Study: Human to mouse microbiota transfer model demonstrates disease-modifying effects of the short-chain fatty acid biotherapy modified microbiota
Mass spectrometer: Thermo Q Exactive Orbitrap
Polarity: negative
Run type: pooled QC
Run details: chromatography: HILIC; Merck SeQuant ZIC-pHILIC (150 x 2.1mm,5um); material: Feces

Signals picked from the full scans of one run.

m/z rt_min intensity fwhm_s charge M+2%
250.0929 14.53 1.5e5 14 - -
154.8806 14.53 1.5e5 24 - -
121.9439 14.53 1.0e5 26 - -
220.1467 14.53 9.9e4 32 - -
253.2169 14.53 9.6e4 54 - -
94.9835 14.53 8.1e4 14 - -
234.9309 14.53 8.0e4 9 - -
195.0424 14.53 8.0e4 6 - -
228.0510 14.53 7.7e4 17 - -
178.0063 14.53 7.4e4 9 - -
197.0458 14.53 7.4e4 10 - -
261.1499 14.53 7.3e4 11 - -
144.0665 14.53 7.1e4 19 - -
126.9033 14.55 3.9e5 23 - -
236.1050 14.55 2.7e5 33 - -
155.0591 14.55 1.7e5 12 - -
166.0387 14.55 1.6e5 12 - -
336.8982 14.55 1.3e5 16 - -
311.9115 14.55 1.2e5 17 - -
154.0868 14.55 1.1e5 12 - -
222.9678 14.55 8.5e4 17 - -
152.9155 14.55 6.5e4 20 - -
191.9743 14.55 6.3e4 7 - -
132.0298 14.55 5.6e4 8 - -
221.1545 14.56 2.9e5 35 - -
110.9259 14.56 1.4e5 21 - -
319.0062 14.56 1.2e5 13 - -
156.0665 14.56 1.2e5 15 - -
248.0536 14.56 1.1e5 17 - -
423.1517 14.56 1.1e5 19 - -
108.9017 14.56 1.1e5 27 - -
146.0396 14.56 7.8e4 6 - -
242.0514 14.56 6.8e4 18 - -
196.0636 14.56 6.3e4 20 - -
115.0509 14.56 5.7e4 5 - -
254.9382 14.56 5.6e4 9 - -
182.0455 14.56 5.2e4 8 - -
330.9184 14.58 3.7e5 18 1 -
128.9004 14.58 3.2e5 21 - -
208.8449 14.58 1.7e5 18 - -
212.9280 14.58 1.2e5 22 - -
283.0295 14.58 9.7e4 16 - -
142.9305 14.58 6.4e4 17 - -
212.0095 14.58 5.8e4 12 - -
176.0439 14.59 1.5e5 17 - -
252.9412 14.59 1.4e5 16 - -
266.8039 14.59 1.2e5 15 - -
361.0065 14.59 7.6e4 11 - -
226.8516 14.59 6.2e4 10 - -
134.9493 14.59 4.6e4 12 - -
232.9242 14.61 3.6e5 22 - -
99.9700 14.61 2.2e5 32 - -
276.9312 14.61 2.1e5 15 - -
211.9309 14.61 1.6e5 16 - -
212.8392 14.61 1.1e5 17 - -
214.9138 14.61 5.9e4 11 - -
272.7952 14.61 5.8e4 8 - -
235.9532 14.61 5.8e4 17 - -
96.9220 14.63 3.9e5 23 - -
88.0402 14.63 2.5e5 14 - -
332.9155 14.63 2.2e5 12 - -
128.8921 14.63 1.5e5 9 - -
305.1180 14.63 7.7e4 12 - -
155.9109 14.63 7.5e4 7 - -
332.8454 14.63 5.9e4 11 - -
310.7897 14.63 5.8e4 12 - -
275.9346 14.63 5.3e4 6 - -
326.7600 14.63 5.1e4 10 - -
390.8858 14.63 4.8e4 6 - -
103.0147 14.63 4.7e4 13 - -
258.9207 14.64 3.9e5 13 - -
96.9631 14.64 3.3e5 18 - -
96.9814 14.64 2.9e5 5 - -
110.9343 14.64 2.3e5 33 - -
96.9564 14.64 2.1e5 6 - -
192.8754 14.64 2.0e5 19 - -
268.8005 14.64 1.9e5 15 - -
130.8890 14.64 1.6e5 8 - -
98.9596 14.64 1.5e5 16 - -
300.1200 14.64 1.3e5 18 - -
329.9218 14.64 1.2e5 11 - -
98.9787 14.64 1.1e5 6 - -
112.9230 14.64 1.0e5 20 - -
154.9471 14.64 1.0e5 17 - -
184.8619 14.64 1.0e5 17 - -
98.9532 14.64 9.1e4 3 - -
257.9246 14.64 7.6e4 11 - -
259.9202 14.64 7.1e4 11 - -
788.5428 14.64 7.0e4 21 - -
334.8431 14.64 6.9e4 10 - -
130.8973 14.64 6.7e4 18 - -
326.0966 14.64 6.4e4 9 - -
157.9080 14.64 6.1e4 6 - -
96.9591 14.66 3.0e5 12 - -
100.9709 14.66 1.6e5 28 - -
94.9569 14.66 1.3e5 29 - -
186.8591 14.66 9.9e4 17 - -
287.9109 14.66 8.5e4 19 - -
244.8175 14.66 6.8e4 7 - -
132.8861 14.66 6.2e4 7 - -
